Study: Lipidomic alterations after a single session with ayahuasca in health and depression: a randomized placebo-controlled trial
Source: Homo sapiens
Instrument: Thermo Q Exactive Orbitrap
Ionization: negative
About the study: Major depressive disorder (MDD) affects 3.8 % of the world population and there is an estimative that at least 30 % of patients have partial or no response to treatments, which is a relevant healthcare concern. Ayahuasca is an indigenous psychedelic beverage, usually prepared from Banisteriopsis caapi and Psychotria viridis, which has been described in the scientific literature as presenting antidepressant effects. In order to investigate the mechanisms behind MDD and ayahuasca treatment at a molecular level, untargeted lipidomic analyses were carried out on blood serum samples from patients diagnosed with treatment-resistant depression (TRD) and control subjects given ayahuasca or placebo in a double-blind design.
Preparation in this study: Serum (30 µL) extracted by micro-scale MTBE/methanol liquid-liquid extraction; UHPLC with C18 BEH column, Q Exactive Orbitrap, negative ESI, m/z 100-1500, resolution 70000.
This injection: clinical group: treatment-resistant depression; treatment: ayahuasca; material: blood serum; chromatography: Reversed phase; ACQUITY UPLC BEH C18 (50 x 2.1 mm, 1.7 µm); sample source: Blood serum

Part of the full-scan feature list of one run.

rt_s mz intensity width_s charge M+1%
807 427.0021 4.1e5 13 - -
807 189.9795 3.2e5 22 - -
807 371.1708 2.2e5 18 - -
807 757.9994 2.0e5 7 - -
807 652.9305 1.9e5 7 - -
807 236.9715 1.3e5 7 - -
808 814.9442 4.3e5 8 - -
808 754.9367 4.3e5 11 - -
808 748.9202 3.7e5 7 - -
808 462.9689 3.3e5 9 - -
808 216.9850 3.0e5 20 - -
808 764.9744 3.0e5 10 - -
808 666.9161 2.8e5 5 - -
808 758.9570 2.1e5 6 - -
808 228.2050 1.9e5 9 - -
808 127.9964 1.4e5 6 - -
808 830.9197 4.1e5 10 - -
808 552.9700 3.9e5 9 - -
808 590.9395 3.7e5 6 - -
808 345.0345 3.7e5 10 - -
808 750.9066 3.2e5 7 - -
808 542.9914 3.2e5 17 - -
808 634.9747 2.6e5 4 - -
808 243.1237 2.5e5 9 - -
808 445.2440 2.1e5 17 - -
808 461.0056 1.7e5 12 - -
809 425.0402 3.1e5 14 - -
809 912.9213 2.8e5 6 - -
809 421.0508 2.7e5 14 - -
809 289.1293 1.8e5 12 - -
810 508.9366 3.6e5 7 - -
810 221.9993 3.6e5 14 - -
810 732.9423 3.4e5 5 - -
810 738.9598 3.1e5 14 - -
810 860.9921 2.9e5 4 - -
810 712.9607 2.2e5 11 - -
810 183.0048 9.9e4 5 - -
811 443.0154 4.5e5 12 - -
811 622.0044 4.4e5 13 - -
811 219.9990 3.6e5 20 - -
